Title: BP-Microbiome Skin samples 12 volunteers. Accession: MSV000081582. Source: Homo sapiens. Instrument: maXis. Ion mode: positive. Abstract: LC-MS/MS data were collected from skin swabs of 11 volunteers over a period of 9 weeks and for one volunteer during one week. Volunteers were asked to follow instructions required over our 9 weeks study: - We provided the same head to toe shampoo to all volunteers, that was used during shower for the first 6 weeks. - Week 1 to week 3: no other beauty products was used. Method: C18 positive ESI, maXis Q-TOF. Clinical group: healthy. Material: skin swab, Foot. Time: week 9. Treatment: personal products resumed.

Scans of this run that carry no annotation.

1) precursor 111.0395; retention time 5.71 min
87.002 [42%]
88.023 [100%]
91.023 [82%]
92.031 [53%]
95.993 [88%]
97.025 [88%]
98.006 [77%]
98.024 [81%]
99.013 [89%]
99.928 [27%]
106.032 [74%]

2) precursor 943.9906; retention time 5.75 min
135.924 [46%]
167.139 [45%]
215.126 [56%]
274.187 [37%]
327.101 [30%]
376.188 [38%]
379.155 [40%]
416.779 [38%]
449.183 [37%]
453.258 [34%]
473.169 [43%]
479.242 [37%]
483.346 [45%]
516.044 [35%]
516.306 [35%]
570.526 [32%]
695.089 [33%]
791.773 [31%]
797.461 [39%]
826.331 [33%]
887.553 [45%]
893.515 [34%]
902.946 [31%]
927.549 [34%]
931.726 [38%]
941.277 [38%]
941.454 [33%]
943.982 [100%]

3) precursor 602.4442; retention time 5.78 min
107.089 [39%]
208.099 [42%]
211.133 [32%]
228.120 [42%]
243.175 [42%]
245.137 [41%]
259.078 [34%]
294.877 [36%]
303.140 [39%]
323.186 [35%]
329.146 [41%]
339.245 [39%]
341.181 [31%]
351.290 [34%]
357.273 [35%]
365.130 [33%]
371.223 [42%]
371.714 [31%]
383.682 [56%]
429.266 [36%]
437.169 [31%]
461.288 [31%]
483.229 [35%]
566.521 [31%]
567.265 [39%]
567.444 [42%]
569.326 [35%]
602.446 [100%]

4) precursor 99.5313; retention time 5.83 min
79.020 [66%]
87.002 [100%]
88.021 [79%]
88.067 [19%]

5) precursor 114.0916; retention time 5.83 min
82.537 [35%]
94.046 [28%]
94.544 [29%]
96.142 [3%]
97.064 [24%]
114.090 [100%]

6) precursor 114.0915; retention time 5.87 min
111.957 [16%]
114.090 [100%]

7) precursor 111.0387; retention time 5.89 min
87.005 [60%]
88.023 [64%]
96.069 [30%]
97.027 [20%]
99.015 [100%]
109.019 [70%]

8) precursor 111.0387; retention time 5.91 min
87.004 [85%]
88.024 [100%]
96.854 [24%]
97.030 [89%]
111.035 [75%]

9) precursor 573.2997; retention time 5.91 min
89.057 [36%]
115.079 [34%]
131.084 [36%]
137.132 [37%]
143.104 [67%]
155.006 [26%]
156.012 [26%]
184.076 [28%]
210.155 [31%]
227.154 [34%]
270.209 [39%]
285.181 [26%]
313.273 [100%]
315.252 [32%]
320.935 [36%]
353.286 [35%]
355.078 [25%]
355.243 [28%]
359.245 [31%]
365.234 [31%]
384.258 [27%]
397.198 [28%]
400.803 [35%]
441.765 [35%]
533.558 [28%]
541.212 [29%]
555.349 [27%]
573.293 [31%]

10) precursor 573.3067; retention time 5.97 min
123.118 [62%]
140.074 [48%]
165.125 [66%]
171.104 [69%]
206.046 [46%]
227.151 [49%]
230.039 [40%]
235.154 [71%]
245.138 [55%]
251.087 [39%]
277.184 [56%]
297.206 [42%]
313.275 [100%]
325.141 [61%]
347.671 [50%]
353.260 [48%]
359.200 [50%]
387.179 [40%]
392.868 [44%]
417.104 [53%]
421.333 [44%]
437.901 [40%]
487.192 [55%]
494.794 [44%]
512.798 [50%]
541.375 [40%]
559.268 [42%]
559.357 [46%]

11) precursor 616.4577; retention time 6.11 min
121.099 [35%]
133.088 [26%]
140.071 [31%]
173.030 [27%]
185.192 [26%]
210.996 [24%]
227.118 [24%]
239.157 [27%]
245.141 [24%]
249.179 [23%]
269.109 [33%]
275.129 [40%]
277.214 [23%]
291.161 [23%]
295.082 [24%]
337.278 [27%]
338.279 [28%]
357.987 [25%]
365.133 [35%]
366.124 [31%]
397.131 [32%]
400.883 [26%]
420.799 [46%]
427.098 [27%]
479.286 [35%]
526.268 [29%]
547.358 [27%]
616.464 [100%]

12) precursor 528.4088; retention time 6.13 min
89.061 [35%]
131.928 [39%]
137.136 [32%]
163.080 [31%]
178.116 [32%]
195.095 [33%]
209.055 [37%]
227.127 [31%]
227.199 [29%]
249.153 [37%]
279.200 [34%]
285.006 [35%]
313.989 [34%]
324.163 [42%]
355.221 [29%]
362.303 [41%]
368.299 [35%]
371.234 [35%]
393.254 [40%]
395.986 [32%]
426.219 [33%]
432.195 [29%]
469.893 [35%]
477.329 [30%]
509.350 [31%]
511.373 [100%]
512.399 [33%]
528.414 [58%]

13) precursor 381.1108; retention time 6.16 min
114.094 [56%]
132.870 [60%]
133.074 [8%]
137.104 [76%]
139.143 [16%]
146.101 [73%]
195.122 [15%]
219.896 [67%]
262.233 [76%]
311.178 [79%]
335.193 [61%]
341.229 [69%]
345.239 [37%]
350.311 [79%]
363.310 [100%]
364.315 [55%]
379.050 [69%]
379.186 [75%]
379.249 [76%]

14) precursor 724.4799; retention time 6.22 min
85.031 [4%]
105.048 [3%]
125.093 [4%]
133.081 [3%]
144.033 [9%]
148.987 [7%]
192.132 [3%]
211.205 [9%]
228.237 [3%]
267.162 [7%]
289.193 [3%]
308.962 [7%]
348.312 [3%]
354.068 [4%]
354.231 [100%]
354.297 [4%]
355.233 [20%]
355.286 [3%]
356.232 [13%]
359.182 [5%]
359.218 [3%]
375.162 [3%]
377.195 [3%]
393.165 [8%]
411.167 [6%]
689.409 [3%]
711.365 [4%]
721.423 [4%]

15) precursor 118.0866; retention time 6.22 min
118.086 [100%]
118.127 [23%]
118.285 [7%]
118.320 [9%]
118.493 [8%]

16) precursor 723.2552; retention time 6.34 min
163.070 [13%]
177.104 [12%]
188.927 [14%]
189.078 [19%]
254.859 [13%]
302.151 [12%]
333.278 [13%]
338.133 [11%]
339.157 [13%]
355.232 [13%]
357.168 [13%]
365.142 [14%]
367.140 [11%]
380.930 [11%]
381.112 [100%]
381.258 [19%]
382.111 [42%]
383.111 [19%]
393.250 [12%]
442.405 [11%]
465.354 [14%]
479.178 [17%]
497.336 [16%]
538.289 [12%]
609.347 [11%]
698.107 [12%]
721.404 [11%]
721.459 [13%]

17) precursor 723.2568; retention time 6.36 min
83.052 [18%]
136.077 [14%]
169.106 [17%]
216.081 [14%]
234.158 [15%]
246.144 [12%]
259.203 [15%]
279.174 [16%]
313.173 [12%]
339.166 [15%]
356.308 [14%]
365.134 [21%]
366.120 [12%]
368.227 [12%]
375.252 [12%]
381.110 [100%]
381.159 [15%]
382.156 [15%]
394.769 [12%]
398.253 [14%]
423.184 [14%]
426.175 [16%]
441.206 [12%]
503.103 [19%]
520.085 [18%]
655.340 [13%]
709.419 [12%]
721.450 [14%]

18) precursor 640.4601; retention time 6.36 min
184.071 [21%]
189.113 [22%]
199.016 [29%]
214.145 [28%]
249.173 [20%]
296.234 [30%]
303.227 [22%]
312.223 [100%]
313.214 [19%]
314.226 [30%]
315.231 [21%]
330.236 [24%]
333.140 [29%]
339.164 [20%]
341.152 [25%]
351.220 [21%]
355.236 [30%]
358.183 [23%]
365.138 [29%]
366.177 [25%]
387.174 [35%]
436.334 [31%]
530.436 [25%]
568.791 [26%]
591.321 [21%]
608.444 [20%]
622.921 [30%]
625.440 [26%]

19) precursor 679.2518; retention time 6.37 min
88.945 [26%]
154.927 [16%]
163.076 [16%]
163.093 [17%]
192.113 [16%]
196.218 [16%]
209.159 [20%]
245.150 [18%]
317.182 [16%]
318.252 [16%]
321.233 [18%]
325.288 [18%]
337.105 [18%]
338.107 [17%]
339.271 [16%]
344.343 [20%]
349.177 [21%]
350.185 [19%]
354.228 [24%]
365.136 [100%]
366.143 [39%]
367.167 [19%]
376.057 [21%]
407.141 [19%]
641.435 [18%]
644.338 [17%]
659.386 [18%]
677.307 [17%]

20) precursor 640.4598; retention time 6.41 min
127.109 [40%]
145.089 [54%]
164.082 [59%]
201.184 [41%]
221.151 [50%]
231.168 [50%]
234.024 [50%]
243.147 [41%]
256.964 [76%]
257.149 [44%]
257.178 [38%]
283.277 [38%]
312.222 [100%]
317.217 [46%]
329.247 [41%]
358.176 [40%]
365.139 [46%]
366.131 [48%]
392.104 [64%]
413.216 [39%]
421.162 [40%]
422.272 [63%]
477.208 [40%]
547.056 [37%]
615.916 [52%]
623.407 [43%]
625.429 [52%]
638.400 [39%]

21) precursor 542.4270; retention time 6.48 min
89.057 [28%]
114.098 [26%]
133.084 [28%]
135.077 [23%]
143.108 [27%]
163.146 [28%]
177.111 [49%]
191.106 [27%]
202.186 [24%]
211.165 [27%]
227.097 [25%]
228.925 [31%]
267.146 [22%]
269.203 [28%]
288.204 [37%]
311.181 [31%]
327.201 [24%]
331.187 [26%]
353.208 [25%]
371.228 [43%]
410.968 [26%]
481.347 [37%]
525.393 [45%]
526.401 [82%]
530.903 [24%]
539.341 [25%]
540.365 [25%]
542.433 [100%]

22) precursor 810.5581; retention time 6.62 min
89.060 [37%]
132.992 [26%]
133.084 [40%]
166.095 [33%]
175.096 [31%]
185.062 [27%]
189.111 [27%]
191.109 [26%]
193.123 [31%]
215.138 [26%]
247.207 [34%]
265.161 [26%]
288.920 [27%]
291.239 [29%]
297.134 [25%]
326.817 [31%]
385.183 [32%]
467.174 [36%]
471.006 [29%]
511.372 [31%]
608.410 [29%]
627.255 [30%]
629.154 [27%]
679.450 [40%]
758.551 [29%]
807.605 [26%]
808.487 [57%]
810.553 [100%]

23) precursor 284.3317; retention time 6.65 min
139.106 [8%]
159.074 [10%]
167.152 [16%]
168.156 [6%]
175.807 [1%]
185.157 [15%]
191.180 [5%]
199.164 [11%]
209.194 [9%]
211.888 [1%]
216.921 [9%]
223.163 [6%]
247.242 [12%]
265.181 [14%]
265.246 [10%]
268.141 [3%]
284.331 [100%]

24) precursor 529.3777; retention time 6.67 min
89.056 [79%]
133.086 [78%]
135.079 [43%]
168.102 [50%]
171.105 [54%]
173.050 [48%]
199.125 [50%]
208.151 [53%]
210.117 [45%]
213.221 [62%]
223.098 [49%]
223.184 [43%]
231.117 [44%]
241.133 [56%]
298.953 [43%]
315.178 [44%]
335.264 [68%]
391.301 [43%]
397.245 [49%]
417.730 [43%]
438.271 [54%]
451.326 [49%]
520.864 [78%]
521.455 [43%]
523.349 [65%]
523.895 [89%]
524.346 [51%]
529.382 [100%]

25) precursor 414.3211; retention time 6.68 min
91.051 [24%]
151.105 [19%]
163.116 [18%]
165.090 [18%]
183.098 [17%]
209.118 [27%]
220.932 [29%]
229.054 [23%]
232.140 [34%]
233.189 [16%]
237.918 [21%]
247.224 [19%]
253.139 [18%]
262.153 [14%]
271.153 [100%]
271.197 [22%]
275.014 [17%]
275.697 [13%]
283.266 [99%]
289.291 [16%]
298.287 [19%]
315.273 [19%]
339.208 [23%]
353.167 [13%]
378.273 [13%]
388.099 [14%]
398.304 [44%]
399.289 [15%]

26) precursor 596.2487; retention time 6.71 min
87.046 [18%]
105.038 [19%]
115.111 [17%]
132.990 [17%]
133.084 [17%]
149.060 [54%]
149.082 [21%]
163.074 [100%]
164.076 [22%]
190.996 [15%]
193.087 [14%]
201.144 [15%]
208.094 [16%]
230.130 [19%]
253.139 [15%]
255.196 [16%]
276.163 [16%]
293.128 [18%]
313.264 [15%]
331.219 [15%]
387.292 [18%]
443.208 [15%]
460.870 [19%]
549.322 [18%]
579.212 [15%]
589.374 [14%]
589.944 [16%]
596.255 [16%]

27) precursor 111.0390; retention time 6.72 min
88.025 [77%]
88.950 [47%]
90.960 [72%]
97.032 [66%]
98.008 [75%]
99.012 [67%]
100.034 [100%]

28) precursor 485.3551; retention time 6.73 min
85.110 [53%]
89.061 [56%]
99.978 [47%]
109.102 [46%]
111.071 [47%]
123.114 [60%]
131.071 [52%]
133.083 [90%]
134.088 [58%]
139.071 [45%]
147.115 [61%]
177.111 [44%]
203.122 [48%]
217.140 [49%]
241.105 [45%]
243.159 [56%]
265.161 [46%]
292.220 [55%]
353.806 [52%]
362.220 [52%]
385.249 [58%]
395.237 [64%]
430.263 [52%]
452.755 [51%]
466.387 [50%]
477.341 [61%]
479.812 [48%]
485.358 [100%]

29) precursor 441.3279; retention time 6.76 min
83.084 [34%]
85.100 [35%]
89.063 [37%]
170.204 [32%]
177.115 [60%]
188.106 [38%]
218.939 [36%]
221.136 [47%]
243.150 [34%]
257.248 [43%]
269.944 [33%]
284.098 [37%]
287.178 [35%]
291.137 [40%]
296.192 [40%]
315.188 [40%]
325.700 [41%]
332.174 [33%]
340.210 [94%]
340.722 [34%]
348.716 [35%]
360.327 [33%]
397.253 [44%]
409.309 [46%]
424.297 [40%]
432.817 [100%]
433.819 [33%]
435.308 [36%]

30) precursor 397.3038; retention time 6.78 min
89.062 [54%]
99.113 [41%]
113.134 [43%]
125.100 [53%]
129.064 [59%]
169.207 [60%]
177.117 [69%]
199.130 [59%]
203.035 [45%]
221.136 [100%]
240.183 [55%]
243.150 [58%]
275.185 [48%]
295.225 [44%]
296.185 [64%]
296.695 [50%]
309.280 [74%]
310.838 [42%]
315.213 [52%]
338.225 [44%]
377.199 [41%]
378.343 [55%]
389.168 [46%]
389.283 [68%]
389.780 [52%]
392.229 [55%]
395.194 [50%]
395.334 [45%]

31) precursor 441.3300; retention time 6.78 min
89.061 [46%]
99.084 [46%]
112.087 [54%]
167.103 [46%]
172.084 [50%]
175.918 [42%]
177.110 [83%]
197.121 [57%]
214.217 [59%]
215.144 [43%]
227.058 [56%]
243.044 [43%]
243.153 [100%]
265.167 [48%]
292.302 [45%]
294.256 [46%]
301.277 [66%]
309.175 [47%]
315.252 [43%]
337.135 [43%]
340.212 [51%]
348.729 [46%]
379.778 [43%]
423.331 [47%]
425.320 [50%]
432.803 [50%]
433.316 [51%]
433.796 [59%]

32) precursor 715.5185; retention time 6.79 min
89.058 [47%]
102.064 [54%]
121.104 [42%]
127.147 [41%]
133.084 [100%]
144.078 [37%]
146.095 [53%]
171.095 [42%]
220.808 [43%]
230.157 [51%]
241.222 [42%]
243.786 [66%]
255.234 [44%]
283.265 [41%]
301.275 [80%]
327.288 [45%]
383.196 [40%]
384.180 [40%]
399.281 [41%]
429.188 [49%]
460.273 [37%]
479.295 [38%]
545.123 [42%]
588.843 [38%]
698.579 [43%]
713.426 [39%]
713.464 [67%]
715.527 [62%]

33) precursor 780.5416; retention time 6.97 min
144.036 [6%]
148.989 [9%]
167.031 [6%]
168.115 [6%]
182.961 [5%]
201.113 [5%]
239.236 [14%]
295.190 [5%]
305.920 [9%]
308.962 [5%]
331.208 [5%]
382.264 [100%]
382.313 [5%]
383.265 [41%]
384.268 [8%]
384.317 [6%]
387.218 [5%]
395.053 [6%]
401.074 [5%]
421.184 [7%]
497.358 [5%]
502.344 [5%]
513.342 [5%]
565.079 [5%]
702.557 [5%]
732.288 [6%]
745.510 [5%]
777.471 [5%]

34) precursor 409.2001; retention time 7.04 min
99.113 [14%]
123.041 [14%]
125.136 [12%]
133.090 [17%]
134.088 [13%]
147.112 [13%]
157.069 [17%]
193.128 [21%]
221.157 [12%]
240.241 [11%]
241.238 [16%]
242.112 [2%]
254.196 [6%]
263.158 [11%]
283.260 [10%]
291.164 [9%]
363.344 [15%]
369.119 [9%]
372.258 [15%]
373.298 [21%]
377.346 [10%]
379.256 [8%]
391.226 [22%]
409.200 [100%]

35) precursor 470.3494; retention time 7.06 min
89.058 [70%]
99.115 [45%]
104.048 [51%]
106.053 [38%]
113.130 [37%]
134.088 [40%]
177.112 [38%]
177.130 [100%]
178.113 [47%]
189.176 [48%]
195.122 [46%]
199.125 [43%]
221.143 [55%]
233.155 [41%]
239.152 [37%]
265.166 [60%]
291.201 [44%]
340.216 [54%]
362.215 [39%]
409.186 [74%]
440.813 [66%]
453.309 [46%]
453.370 [41%]
462.341 [69%]
462.848 [51%]
464.307 [45%]
468.162 [41%]
468.377 [52%]

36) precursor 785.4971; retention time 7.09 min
148.987 [35%]
166.998 [14%]
175.074 [15%]
177.113 [14%]
223.130 [14%]
239.238 [12%]
288.926 [18%]
295.199 [29%]
336.180 [13%]
349.240 [16%]
382.259 [15%]
383.279 [26%]
387.219 [100%]
388.222 [69%]
389.847 [15%]
403.189 [14%]
409.193 [27%]
410.197 [15%]
421.197 [13%]
421.361 [15%]
483.508 [13%]
486.590 [13%]
529.373 [13%]
531.292 [13%]
560.363 [15%]
746.009 [13%]
767.410 [23%]
783.265 [14%]

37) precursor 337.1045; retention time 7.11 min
215.050 [69%]
229.027 [39%]
293.162 [27%]
303.179 [37%]
303.273 [39%]
319.281 [25%]
320.284 [66%]
321.238 [32%]
322.322 [35%]
330.380 [32%]
335.251 [39%]
337.107 [100%]

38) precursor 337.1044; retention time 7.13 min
83.088 [39%]
102.946 [40%]
129.053 [45%]
133.086 [39%]
149.099 [29%]
151.098 [34%]
151.147 [36%]
210.048 [26%]
255.158 [40%]
268.122 [35%]
289.190 [42%]
295.225 [33%]
297.168 [37%]
303.192 [17%]
321.270 [38%]
321.320 [48%]
335.240 [41%]
337.106 [100%]

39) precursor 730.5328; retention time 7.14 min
114.138 [32%]
117.097 [42%]
118.089 [44%]
133.085 [32%]
161.114 [31%]
177.114 [54%]
183.208 [43%]
215.109 [34%]
221.133 [28%]
255.233 [100%]
284.269 [28%]
300.085 [37%]
303.902 [33%]
343.222 [37%]
368.184 [41%]
375.229 [31%]
377.271 [34%]
409.201 [32%]
485.197 [30%]
493.164 [28%]
547.032 [41%]
555.283 [33%]
560.147 [29%]
605.051 [29%]
680.699 [32%]
700.109 [29%]
714.420 [32%]
714.510 [44%]

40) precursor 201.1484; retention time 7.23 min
91.051 [20%]
109.098 [21%]
114.955 [18%]
115.964 [26%]
145.125 [18%]
156.888 [6%]
161.973 [21%]
173.150 [17%]
201.151 [100%]

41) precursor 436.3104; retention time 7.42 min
88.056 [31%]
89.059 [56%]
133.085 [100%]
134.093 [31%]
135.091 [31%]
145.099 [34%]
147.002 [52%]
177.111 [43%]
183.214 [32%]
188.105 [30%]
199.123 [35%]
251.179 [29%]
254.148 [32%]
264.220 [30%]
276.153 [36%]
318.203 [34%]
318.703 [31%]
319.203 [30%]
329.187 [66%]
331.187 [40%]
333.183 [36%]
399.335 [56%]
407.329 [33%]
417.338 [35%]
427.306 [60%]
428.315 [34%]
434.222 [30%]
436.309 [38%]

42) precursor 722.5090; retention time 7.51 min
102.066 [24%]
109.100 [16%]
123.120 [14%]
133.086 [21%]
137.060 [17%]
147.083 [18%]
168.112 [14%]
235.239 [17%]
239.177 [13%]
241.096 [15%]
243.165 [17%]
267.117 [13%]
283.113 [14%]
337.095 [17%]
365.132 [16%]
396.252 [13%]
458.705 [20%]
513.117 [15%]
573.993 [19%]
603.487 [17%]
614.333 [15%]
655.482 [13%]
677.337 [13%]
695.388 [23%]
700.093 [14%]
718.581 [13%]
718.981 [13%]
722.506 [100%]

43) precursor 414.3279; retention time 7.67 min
95.088 [9%]
107.969 [10%]
166.090 [12%]
171.891 [6%]
192.968 [11%]
206.200 [12%]
226.959 [12%]
312.811 [9%]
334.680 [13%]
353.331 [13%]
363.129 [9%]
368.062 [12%]
369.265 [11%]
381.920 [8%]
394.813 [7%]
395.449 [19%]
396.066 [10%]
402.333 [10%]
412.418 [13%]
412.804 [4%]
414.326 [100%]

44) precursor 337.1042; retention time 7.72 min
151.091 [20%]
213.218 [30%]
224.087 [27%]
237.191 [30%]
251.200 [26%]
253.214 [31%]
298.145 [23%]
314.913 [17%]
315.958 [22%]
318.280 [23%]
319.139 [32%]
335.229 [27%]
337.100 [100%]

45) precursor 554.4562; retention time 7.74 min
95.045 [44%]
99.082 [55%]
102.070 [69%]
115.079 [52%]
133.085 [42%]
151.091 [38%]
153.094 [38%]
177.121 [50%]
181.124 [48%]
228.988 [46%]
260.106 [46%]
265.258 [56%]
315.294 [36%]
327.200 [45%]
337.216 [38%]
341.769 [43%]
352.898 [38%]
356.064 [37%]
363.746 [46%]
371.100 [42%]
462.698 [42%]
493.415 [42%]
506.890 [39%]
517.309 [45%]
537.435 [79%]
538.211 [38%]
538.990 [38%]
554.460 [100%]

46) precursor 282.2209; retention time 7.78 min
93.069 [18%]
132.825 [2%]
133.086 [13%]
173.095 [12%]
178.063 [15%]
210.132 [12%]
211.137 [16%]
219.125 [12%]
247.259 [5%]
259.892 [13%]
265.252 [12%]
266.149 [7%]
270.029 [2%]
282.223 [100%]

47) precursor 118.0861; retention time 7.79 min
100.693 [6%]
118.086 [100%]

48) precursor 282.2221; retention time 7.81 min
76.081 [8%]
97.099 [9%]
134.097 [6%]
169.202 [12%]
210.126 [5%]
211.140 [16%]
230.903 [9%]
265.262 [9%]
282.221 [100%]

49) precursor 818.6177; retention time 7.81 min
89.055 [39%]
126.098 [49%]
133.085 [98%]
134.090 [45%]
161.117 [37%]
183.069 [58%]
209.217 [33%]
265.197 [41%]
278.208 [34%]
279.157 [48%]
299.288 [33%]
312.168 [34%]
315.224 [41%]
345.236 [42%]
347.185 [33%]
352.297 [42%]
378.993 [36%]
412.336 [46%]
497.243 [39%]
517.323 [39%]
531.375 [48%]
531.847 [32%]
567.170 [34%]
601.487 [40%]
603.331 [51%]
630.576 [43%]
748.418 [34%]
818.615 [100%]

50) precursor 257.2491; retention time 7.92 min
99.127 [21%]
103.075 [25%]
117.088 [13%]
119.999 [15%]
120.990 [23%]
139.120 [30%]
153.126 [31%]
173.153 [21%]
229.118 [39%]
234.892 [21%]
239.125 [28%]
243.125 [21%]
257.251 [100%]

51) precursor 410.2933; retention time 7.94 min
93.067 [26%]
95.086 [39%]
97.097 [37%]
107.965 [30%]
123.114 [32%]
131.071 [32%]
133.084 [30%]
137.136 [43%]
144.034 [39%]
164.103 [44%]
165.016 [23%]
173.092 [29%]
216.920 [49%]
221.168 [30%]
250.181 [29%]
266.237 [54%]
267.267 [26%]
268.271 [44%]
272.199 [23%]
285.278 [22%]
290.049 [23%]
299.115 [25%]
310.782 [30%]
311.244 [30%]
353.309 [37%]
391.364 [21%]
396.351 [38%]
410.298 [100%]
